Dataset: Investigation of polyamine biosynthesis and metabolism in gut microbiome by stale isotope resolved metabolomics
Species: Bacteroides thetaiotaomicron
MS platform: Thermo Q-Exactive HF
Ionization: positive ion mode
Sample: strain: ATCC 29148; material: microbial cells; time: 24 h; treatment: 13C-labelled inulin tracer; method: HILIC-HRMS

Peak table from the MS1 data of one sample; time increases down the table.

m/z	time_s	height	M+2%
104.071	1218	1.1e6	-
130.098	1218	8.0e5	-
131.129	1218	2.0e5	-
74.097	1218	6.7e5	-
59.061	1218	1.6e6	-
130.098	1220	7.4e5	-
74.097	1220	6.7e5	-
101.080	1220	6.0e5	-
131.129	1221	2.0e5	-
128.954	1222	5.2e5	-
59.061	1222	1.7e6	-
60.045	1222	2.8e5	-
60.045	1223	2.8e5	-
59.061	1223	1.6e6	-
104.071	1223	1.1e6	-
130.098	1223	6.7e5	-
131.129	1223	2.0e5	-
74.097	1224	7.0e5	-
59.061	1224	1.7e6	-
131.129	1224	2.2e5	-
119.090	1225	2.0e5	-
74.097	1225	6.7e5	-
101.080	1225	6.0e5	-
128.954	1226	5.9e5	-
103.132	1226	2.4e5	-
89.080	1226	3.6e5	-
133.097	1227	1.9e5	-
126.053	1227	2.8e5	-
103.132	1227	2.5e5	-
104.071	1227	1.1e6	-
74.097	1227	7.0e5	-
131.129	1227	2.2e5	-
59.061	1228	1.6e6	-
74.097	1228	7.0e5	-
60.045	1228	2.8e5	-
101.080	1228	5.8e5	-
131.082	1229	2.1e5	-
104.071	1230	1.1e6	-
89.080	1231	3.3e5	-
103.132	1231	2.4e5	-
60.045	1231	2.8e5	-
128.954	1232	5.9e5	-
101.080	1232	5.4e5	-
131.129	1233	2.0e5	-
59.061	1233	1.7e6	-
74.097	1233	7.6e5	-
60.045	1233	2.7e5	-
101.080	1234	5.7e5	-
60.045	1235	2.7e5	-
74.097	1235	6.6e5	-
103.132	1235	2.3e5	-
89.080	1236	3.2e5	-
113.108	1237	2.0e5	-
104.071	1237	1.0e6	-
103.132	1237	2.5e5	-
59.061	1237	1.5e6	-
74.097	1238	7.4e5	-
89.080	1238	2.9e5	-
130.098	1238	3.9e5	-
60.045	1238	2.9e5	-
128.954	1239	5.8e5	-
101.080	1239	5.5e5	-
59.061	1240	1.5e6	-
104.071	1240	9.8e5	-
131.129	1240	2.1e5	-
60.045	1241	2.9e5	-
59.061	1241	1.5e6	-
74.097	1241	6.8e5	-
104.071	1241	1.0e6	-
103.132	1241	2.4e5	-
101.080	1243	5.5e5	-
104.071	1243	9.7e5	-
103.132	1243	2.3e5	-
104.071	1244	1.0e6	-
101.080	1244	5.5e5	-
131.129	1244	1.9e5	-
60.045	1244	2.8e5	-
74.097	1245	7.5e5	-
130.098	1245	3.0e5	-
74.097	1246	6.4e5	-
101.080	1248	5.8e5	-
104.071	1248	9.8e5	-
126.053	1248	2.8e5	-
60.045	1248	2.9e5	-
74.097	1249	6.7e5	-
128.954	1249	6.6e5	-
103.131	1250	2.4e5	-
74.097	1250	6.8e5	-
131.082	1250	2.2e5	-
59.061	1250	1.5e6	-
89.080	1252	3.6e5	-
60.045	1252	2.9e5	-
131.129	1253	2.1e5	-
234.077	1253	6.9e5	-
126.053	1253	2.7e5	-
74.097	1253	6.8e5	-
59.061	1253	1.5e6	-
104.071	1254	9.5e5	-
113.108	1254	1.9e5	-
101.080	1254	5.2e5	-
